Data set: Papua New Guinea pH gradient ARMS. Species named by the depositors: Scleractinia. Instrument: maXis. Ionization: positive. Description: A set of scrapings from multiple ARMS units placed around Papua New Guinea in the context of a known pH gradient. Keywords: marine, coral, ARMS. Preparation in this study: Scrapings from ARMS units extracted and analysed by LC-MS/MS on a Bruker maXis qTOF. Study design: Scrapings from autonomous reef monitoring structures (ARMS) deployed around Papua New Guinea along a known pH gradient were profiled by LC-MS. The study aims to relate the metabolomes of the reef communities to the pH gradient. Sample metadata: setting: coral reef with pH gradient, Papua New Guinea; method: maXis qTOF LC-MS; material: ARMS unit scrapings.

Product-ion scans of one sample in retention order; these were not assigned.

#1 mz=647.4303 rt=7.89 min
252.150 45
288.912 44
306.143 52
323.154 42
328.218 71
343.195 999
344.200 260
345.202 88
361.206 321
395.266 41
460.194 41
509.222 43
611.354 41
647.433 54

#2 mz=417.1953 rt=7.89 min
105.074 150
133.100 172
150.132 175
287.132 145
301.170 175
314.219 121
348.200 121
349.211 999
349.332 59
349.947 59
350.218 532
351.229 64
352.861 59

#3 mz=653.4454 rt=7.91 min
116.109 144
175.959 84
196.879 76
226.953 95
229.979 88
242.923 115
243.954 113
311.948 92
347.199 82
349.212 999
350.210 261
351.213 210
365.881 90
381.294 121
398.883 107
418.211 150
421.980 82
451.168 103
460.366 82
520.308 109
527.136 88
588.278 86

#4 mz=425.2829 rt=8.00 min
94.992 143
111.079 202
127.116 154
135.007 112
137.052 115
215.086 109
220.933 275
224.885 109
238.943 146
269.131 160
278.922 132
281.173 149
291.247 152
295.108 123
315.133 140
321.192 126
327.119 126
343.211 160
349.210 121
381.227 123
423.257 177
425.286 999

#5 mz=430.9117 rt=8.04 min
90.978 140
122.104 143
158.964 700
190.016 94
191.036 121
226.949 999
227.966 137
249.869 178
271.129 124
278.088 137
317.138 110
321.288 124
340.289 105
362.924 127
371.202 124
393.312 105
415.275 178
428.231 285
428.301 140
429.206 240
429.259 721
429.332 156

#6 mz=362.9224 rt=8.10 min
123.111 514
158.963 705
159.971 558
198.986 661
214.088 602
226.951 411
281.687 676
302.178 676
307.198 808
310.209 676
314.225 940
323.181 485
341.182 911
343.225 999
359.248 661
361.212 470
361.314 852

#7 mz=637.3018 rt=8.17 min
200.954 185
226.952 531
231.166 163
235.134 191
239.044 136
295.104 141
319.265 160
336.712 138
337.026 191
363.230 304
363.895 152
393.084 246
418.746 130
419.194 133
421.201 136
431.221 141
481.198 149
492.346 136
525.182 382
581.243 999
582.249 446
583.265 210

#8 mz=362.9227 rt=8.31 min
120.079 88
158.964 999
179.071 123
186.127 85
226.955 123
250.213 118
275.935 176
289.165 131
291.189 99
302.210 88
305.154 80
315.231 168
317.210 184
339.222 118
360.335 152
361.163 51
361.235 131
361.318 43

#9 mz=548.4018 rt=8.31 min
98.986 119
143.048 119
155.008 460
198.051 170
224.238 160
226.964 119
230.930 141
236.240 132
270.278 102
278.905 117
375.297 160
376.331 111
376.394 999
377.399 309
378.405 104
379.174 143
394.405 483
395.413 196
413.194 109
443.149 132
474.376 126
548.407 313

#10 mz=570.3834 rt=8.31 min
120.966 68
135.121 71
176.992 501
179.004 107
184.080 82
188.151 69
195.002 81
226.951 85
268.120 71
301.204 69
302.211 117
384.182 72
418.417 84
430.025 69
440.279 68
447.370 126
507.812 90
509.336 155
527.348 999
528.351 269
529.365 167
534.644 71

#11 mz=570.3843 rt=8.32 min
104.113 50
120.967 49
158.981 46
159.977 46
176.992 240
177.996 43
216.932 48
226.955 51
298.888 46
305.158 50
369.198 51
374.296 50
400.394 45
509.345 57
510.347 50
527.221 59
527.349 999
527.555 44
528.351 183
529.360 96
551.354 45
570.384 76

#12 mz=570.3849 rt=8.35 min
120.964 116
129.996 139
136.050 121
145.995 129
152.062 116
164.007 141
176.992 485
177.996 136
184.070 148
195.008 116
220.033 158
222.187 171
226.950 171
291.119 129
301.216 153
301.291 119
429.364 126
447.364 178
509.346 289
527.347 999
528.351 396
570.392 176

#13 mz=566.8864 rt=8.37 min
158.965 378
175.157 76
176.993 257
184.070 100
185.990 100
226.952 999
227.954 213
257.149 105
292.833 96
301.212 115
314.911 127
339.238 94
362.918 86
385.902 90
393.271 76
433.211 133
499.186 92
505.404 105
527.339 374
527.410 82
561.783 102
565.327 96

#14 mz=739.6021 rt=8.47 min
158.966 145
182.824 54
198.084 56
226.952 99
315.218 78
326.899 66
329.214 58
332.908 63
337.100 53
362.932 56
377.237 58
378.334 51
381.299 999
382.299 221
384.381 54
399.212 53
401.928 66
434.341 56
460.839 57
535.133 70
554.883 54
670.448 69

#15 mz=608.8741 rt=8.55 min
122.104 104
135.079 138
200.951 999
216.073 124
226.944 106
249.156 98
250.153 114
265.964 76
268.942 84
309.127 150
310.904 100
327.223 84
336.951 104
353.399 86
355.231 100
404.902 100
405.154 90
425.395 104
437.211 122
437.898 108
514.895 98
569.358 102

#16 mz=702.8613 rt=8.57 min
127.035 126
158.971 174
174.938 149
226.952 999
263.161 102
280.167 131
293.159 109
351.173 92
362.927 320
414.907 102
420.300 144
430.908 129
445.742 97
446.911 139
466.220 99
472.904 102
489.903 141
501.874 126
508.866 149
572.849 104
635.357 119
700.507 117

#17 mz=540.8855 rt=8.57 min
156.967 92
179.066 53
197.977 150
200.951 999
202.959 75
226.955 64
242.928 68
243.950 114
322.907 81
325.135 119
336.932 222
339.153 81
403.274 73
411.057 97
411.359 77
421.173 119
485.298 121
525.289 66
539.320 75

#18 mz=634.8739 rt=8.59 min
151.072 114
158.958 153
184.080 127
200.948 135
210.914 111
226.950 999
227.951 87
234.146 100
294.947 130
362.920 164
403.009 145
410.467 124
413.229 108
448.877 137
486.297 114
509.170 127
573.358 87
575.323 98
589.346 79
606.466 87
618.503 100
632.446 122

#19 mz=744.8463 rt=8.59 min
174.951 145
184.072 161
200.951 213
226.947 490
249.102 184
273.020 171
294.933 151
336.932 441
337.925 129
381.292 122
382.252 142
385.234 999
386.241 351
390.239 129
394.307 122
402.930 126
419.092 164
430.908 280
472.897 210
611.357 168
685.509 126
719.797 142

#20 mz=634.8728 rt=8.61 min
155.008 148
167.979 106
184.072 129
186.075 132
226.949 999
284.902 109
298.934 98
305.243 163
337.164 109
354.899 114
368.880 111
381.302 111
442.367 106
461.357 142
524.807 101
573.322 104
591.428 132
593.075 101
593.826 129
631.331 132
631.491 109
632.542 140

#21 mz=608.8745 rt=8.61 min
140.144 156
152.049 196
155.015 215
158.957 156
174.950 131
200.949 999
201.964 184
226.951 190
235.906 131
243.927 143
249.101 205
249.158 162
253.138 156
286.948 131
307.274 159
310.930 143
362.850 156
380.828 131
545.338 156
569.357 423
576.888 180
606.660 159

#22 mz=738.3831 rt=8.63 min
125.933 170
133.097 167
200.959 164
226.951 173
227.095 243
243.941 176
285.037 176
294.949 137
381.290 261
381.847 146
386.227 140
397.883 210
398.892 146
401.197 134
404.913 161
410.470 125
422.881 125
514.889 158
534.863 143
549.245 194
736.463 134
738.383 999

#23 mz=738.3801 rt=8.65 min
90.981 106
184.073 86
216.920 89
230.100 94
265.968 106
287.925 82
330.892 79
381.304 135
385.235 99
398.911 79
430.910 84
441.342 94
457.220 124
466.286 81
493.249 86
498.914 87
548.252 113
566.898 116
569.949 86
599.003 82
673.379 82
738.390 999

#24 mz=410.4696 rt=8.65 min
140.962 91
186.226 198
252.188 86
257.040 93
265.193 112
270.315 112
281.181 161
289.874 117
316.102 107
372.278 98
378.234 142
404.363 114
406.302 77
410.472 999

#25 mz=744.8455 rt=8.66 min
158.965 115
226.952 166
242.926 85
265.958 98
294.945 87
347.105 89
382.309 85
383.210 89
385.163 92
385.236 999
385.307 107
386.243 324
387.242 183
401.220 92
404.916 217
407.330 85
447.897 89
469.924 119
472.904 320
540.895 175
608.883 83
742.412 83

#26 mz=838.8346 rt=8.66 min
175.940 199
200.949 203
226.949 999
229.285 212
243.932 199
288.919 190
327.937 279
362.925 330
381.422 190
408.902 190
412.904 220
430.908 271
437.192 186
464.907 262
472.919 229
498.909 546
499.906 182
532.370 220
566.891 203
729.847 186
803.801 186
835.450 271

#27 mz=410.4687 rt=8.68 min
143.084 181
145.108 147
177.101 147
177.120 45
194.949 107
196.129 136
225.170 134
230.931 84
250.025 123
259.106 160
264.179 89
270.283 113
279.159 144
289.146 126
293.197 76
307.175 152
342.085 100
350.224 134
367.223 123
408.367 152
410.474 999

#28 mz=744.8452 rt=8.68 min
158.959 128
200.953 393
226.953 236
265.968 144
336.928 358
353.165 166
378.908 169
384.207 144
385.237 999
386.233 440
388.247 201
389.884 147
401.898 150
404.909 160
406.923 172
410.457 211
413.191 185
473.894 140
474.956 128
489.887 156
607.376 147
674.341 160

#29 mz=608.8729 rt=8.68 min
104.107 192
109.104 164
129.994 192
158.970 349
195.004 171
200.952 999
200.979 157
205.081 171
218.965 219
226.955 222
239.954 175
249.175 212
265.968 240
289.085 198
336.921 304
337.935 164
339.158 171
393.275 168
436.381 212
545.325 168
549.375 164
552.351 215

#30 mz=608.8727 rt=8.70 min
112.086 156
132.985 193
153.090 143
158.961 137
163.937 149
200.952 999
203.067 152
226.950 318
249.122 156
249.150 146
251.139 209
251.897 159
336.927 125
337.926 118
361.890 146
386.252 121
404.926 131
423.366 165
488.887 125
504.401 171
549.318 115
553.360 131

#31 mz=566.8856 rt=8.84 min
158.963 490
159.964 106
179.064 78
197.077 106
226.951 999
228.951 52
246.080 97
261.115 78
286.135 82
319.188 102
345.025 71
360.979 87
361.236 93
366.895 84
376.193 71
384.027 76
429.268 63
436.888 52
456.824 54
527.345 78
532.362 104
564.532 52

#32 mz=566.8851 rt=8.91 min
104.107 70
123.040 114
145.102 91
158.964 457
158.990 89
160.966 87
184.074 116
200.953 110
216.925 112
226.951 999
228.946 99
252.092 147
257.138 103
300.920 68
330.282 161
362.937 79
407.239 124
527.364 91
532.354 83
532.854 79
536.328 89
564.324 83

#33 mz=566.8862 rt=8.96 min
90.975 73
158.964 334
162.938 66
176.968 79
184.073 79
201.154 93
213.132 86
226.952 999
227.948 93
235.132 91
285.287 75
289.172 103
310.311 80
329.253 79
338.948 70
346.219 65
434.200 84
434.287 79
477.299 94
498.256 91
533.490 72
557.812 79

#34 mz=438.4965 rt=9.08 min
163.072 304
164.915 369
173.077 478
194.068 554
209.110 684
214.252 999
242.289 467
271.320 575
307.227 293
313.884 565
325.125 434
329.138 728
335.185 543
352.850 575
390.379 261
403.823 543
409.171 380
418.222 467
432.912 228
434.673 402
435.475 413

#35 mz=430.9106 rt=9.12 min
90.978 202
158.964 999
165.160 151
226.952 486
233.118 193
233.158 139
275.105 136
278.144 109
331.169 136
393.300 85
428.412 48
429.307 121

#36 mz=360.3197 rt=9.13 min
158.964 999
226.951 180
242.054 219
321.134 172
324.356 203

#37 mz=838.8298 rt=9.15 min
90.979 128
158.973 117
179.097 117
200.945 155
226.952 797
228.965 109
294.935 312
362.696 99
362.925 754
368.427 155
430.917 999
431.917 101
432.917 125
457.205 125
498.887 109
556.852 91
563.408 96
568.816 141
634.893 130
702.881 107
779.501 91
836.489 117

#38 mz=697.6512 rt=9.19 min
158.958 196
200.947 116
226.948 123
242.924 125
261.245 127
286.877 118
311.296 137
329.292 132
336.930 184
353.905 143
359.217 116
360.322 999
361.322 444
362.321 114
393.291 166
409.149 173
413.267 175
427.864 116
501.305 125
554.866 132
692.466 121
694.452 137

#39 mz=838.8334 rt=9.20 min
90.983 124
158.969 200
226.951 432
227.948 127
294.938 148
295.938 137
313.022 116
362.854 158
362.925 543
363.917 105
430.910 999
431.283 119
432.942 108
434.314 145
470.349 121
485.177 140
496.314 190
498.902 385
566.901 208
734.813 105
745.811 121
836.468 132

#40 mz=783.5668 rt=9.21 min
158.964 43
174.930 44
184.069 50
226.952 84
242.920 46
301.143 49
351.153 50
354.893 42
362.954 64
386.193 72
393.296 999
394.301 319
413.263 552
414.266 84
414.337 49
415.269 117
446.898 47
447.908 47
474.923 42
582.875 57
642.812 45
713.415 44

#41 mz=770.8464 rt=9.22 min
226.949 999
227.948 110
243.943 143
294.933 270
298.925 115
299.004 110
349.942 122
362.925 528
364.939 151
381.292 110
389.956 117
397.316 105
413.257 103
413.310 120
414.262 100
426.922 100
430.910 399
447.983 103
498.875 136
518.065 117
582.875 100
702.878 184

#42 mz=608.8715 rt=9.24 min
113.000 83
200.951 999
207.988 90
209.117 81
226.953 365
264.929 115
265.965 113
275.135 110
277.139 101
336.929 165
337.921 131
340.902 108
378.907 117
393.280 95
418.872 90
441.156 117
489.285 81
551.352 106
555.392 86
582.866 86
606.402 117
606.495 83

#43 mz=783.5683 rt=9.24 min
184.066 158
226.950 416
242.922 161
294.929 177
303.893 140
310.917 239
362.930 348
375.940 152
377.980 158
393.297 999
393.343 164
394.297 413
404.914 161
409.069 168
409.262 158
413.270 825
414.275 258
423.307 195
430.915 292
439.928 177
530.867 174
582.866 152

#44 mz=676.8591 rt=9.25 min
163.079 127
200.950 999
201.956 102
226.954 443
230.926 115
251.167 102
265.963 117
268.938 158
268.964 115
336.929 357
362.942 120
378.913 163
381.304 133
393.289 105
394.315 133
404.926 186
409.194 112
473.323 155
481.215 145
498.836 110
621.317 105
629.485 110

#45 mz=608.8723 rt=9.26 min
134.896 67
135.009 77
158.963 90
200.952 999
201.952 82
202.950 101
226.946 86
264.925 116
265.969 110
268.944 71
274.182 86
298.911 69
336.931 174
337.933 75
339.166 93
374.887 75
378.923 101
404.909 95
409.242 116
421.352 84
490.298 69
531.372 63

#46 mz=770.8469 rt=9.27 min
150.125 92
158.963 78
184.066 98
200.948 98
218.920 108
226.949 999
294.933 67
296.881 95
330.912 82
362.928 589
363.918 102
366.313 67
393.296 97
413.266 72
426.466 67
430.912 270
431.317 78
436.337 78
466.223 82
634.899 73
643.306 75
700.361 82

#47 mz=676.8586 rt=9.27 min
158.963 144
200.954 187
220.138 165
226.950 553
268.935 147
275.046 131
336.925 446
337.935 131
338.093 162
393.288 134
401.931 147
404.909 999
408.876 147
469.922 137
472.902 334
473.397 150
474.911 144
507.340 134
514.912 209
539.241 134
608.880 165
617.513 137

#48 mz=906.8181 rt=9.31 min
158.969 191
197.970 152
200.964 178
226.947 414
294.937 381
336.928 165
353.285 155
362.930 456
430.907 999
431.927 230
472.910 191
476.088 142
483.267 139
498.895 485
498.990 213
574.223 142
634.874 223
702.872 284
770.854 155
772.551 162
839.491 142
903.758 139

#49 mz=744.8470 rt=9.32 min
90.973 143
226.953 233
227.947 138
242.921 140
266.950 135
310.925 156
336.925 312
341.015 133
383.306 118
393.303 120
404.919 215
409.293 138
414.288 125
469.934 123
472.903 999
510.849 125
540.887 470
575.177 169
582.869 143
608.877 240
677.454 128
725.127 133

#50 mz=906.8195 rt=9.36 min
158.965 196
226.949 999
228.950 196
242.925 173
294.933 176
303.841 149
362.929 589
413.261 176
421.924 234
430.911 806
431.914 169
432.918 163
434.460 149
498.903 467
498.965 149
563.956 152
565.905 139
566.904 329
667.846 152
702.838 156
702.872 234
710.128 186

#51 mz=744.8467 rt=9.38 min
158.969 314
200.950 999
226.950 666
242.922 236
266.971 217
268.948 241
336.926 816
377.339 227
401.940 314
404.916 714
408.820 270
443.949 241
461.287 309
472.903 285
476.903 232
540.896 314
634.845 265
646.861 236
687.456 323
708.894 227
712.401 285
742.442 227

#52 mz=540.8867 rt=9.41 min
158.958 120
158.994 85
200.952 999
201.951 107
202.860 70
226.953 242
227.952 162
265.967 217
266.981 120
336.950 77
378.930 100
426.340 62
438.769 92
478.230 75
485.307 112
492.546 125
538.300 100

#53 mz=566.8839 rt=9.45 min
105.068 47
129.868 45
158.963 435
159.966 61
179.084 51
185.135 53
209.129 60
211.140 62
222.139 45
226.951 999
227.953 103
228.953 65
268.218 44
270.305 48
277.150 49
294.938 78
336.252 52
355.257 44
446.309 62
520.374 55
563.372 45
565.357 60

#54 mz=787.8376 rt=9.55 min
158.961 192
184.075 182
200.952 161
226.951 999
243.934 192
294.933 161
336.924 185
362.927 227
378.909 336
380.946 240
430.908 254
437.902 179
446.894 161
447.343 247
447.929 213
448.921 463
514.893 505
636.987 185
649.454 158
649.540 158
718.847 185
731.538 189

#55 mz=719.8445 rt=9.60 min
129.986 140
174.954 144
198.117 193
200.951 346
226.950 999
242.924 176
288.681 196
310.925 513
311.940 153
336.950 153
352.905 140
359.075 271
362.919 395
365.259 144
378.924 170
381.294 160
397.210 163
430.911 180
444.863 150
514.888 336
530.300 150
661.423 209

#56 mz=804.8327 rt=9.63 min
158.965 193
226.950 999
265.967 200
294.935 189
310.936 189
311.930 171
326.898 214
328.903 182
363.926 298
364.914 174
388.866 269
394.888 341
430.918 189
432.907 211
447.938 229
448.937 185
457.406 182
498.899 229
500.261 182
516.301 185
566.877 305
566.908 182

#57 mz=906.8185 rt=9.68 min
158.964 286
226.949 621
267.062 101
307.178 130
336.924 93
362.925 536
364.925 101
404.910 107
429.328 142
430.915 999
466.531 191
487.378 90
497.967 129
498.900 343
515.885 88
566.884 224
573.842 90
634.875 127
703.537 109
703.854 90
838.802 92
903.760 113

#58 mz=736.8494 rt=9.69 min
104.111 187
158.963 406
226.950 999
265.974 168
336.927 183
362.693 172
363.914 212
380.178 179
404.934 168
430.917 505
431.913 176
464.876 209
467.555 256
468.544 179
472.929 194
498.900 161
532.865 220
532.975 157
566.890 154
582.877 157
599.854 161
734.509 172

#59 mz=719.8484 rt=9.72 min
200.953 127
226.950 999
242.922 208
243.941 255
265.951 155
294.933 127
312.919 155
330.243 130
348.251 133
362.933 166
378.914 440
380.927 141
385.224 144
404.910 130
433.180 130
447.896 147
452.519 141
466.540 155
541.814 144
582.871 172
604.845 138
651.292 127

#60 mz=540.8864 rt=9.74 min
118.005 152
129.989 142
135.004 147
162.946 120
195.118 127
198.982 110
200.953 999
201.959 127
210.982 155
218.959 182
226.957 426
237.111 115
249.191 130
251.171 110
265.965 112
268.952 150
298.981 152
299.091 112
336.923 217
339.040 147
538.385 127
538.577 125

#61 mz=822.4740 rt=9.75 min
158.960 512
221.938 382
226.951 999
228.948 426
243.945 478
294.945 469
336.920 391
366.159 382
413.126 434
448.887 452
466.529 400
472.895 400
482.851 391
498.904 417
511.903 452
565.823 512
630.582 391
666.842 434
719.016 426
741.870 460
744.860 426
802.836 391

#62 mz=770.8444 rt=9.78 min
140.067 90
158.961 473
159.966 108
201.962 99
216.919 74
226.812 71
226.949 999
228.968 113
294.939 261
336.925 77
362.927 906
363.925 102
365.936 82
370.105 71
378.913 79
404.897 79
430.915 560
431.927 114
432.918 74
462.895 88
498.897 241
566.888 99

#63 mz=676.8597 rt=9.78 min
200.950 447
226.950 549
242.925 172
304.257 192
327.089 165
336.925 999
337.921 162
378.906 159
399.215 199
401.919 192
404.916 708
405.843 162
430.921 384
466.520 172
472.898 787
472.999 182
474.904 159
540.890 205
582.867 172
628.292 202
673.551 182
676.861 169
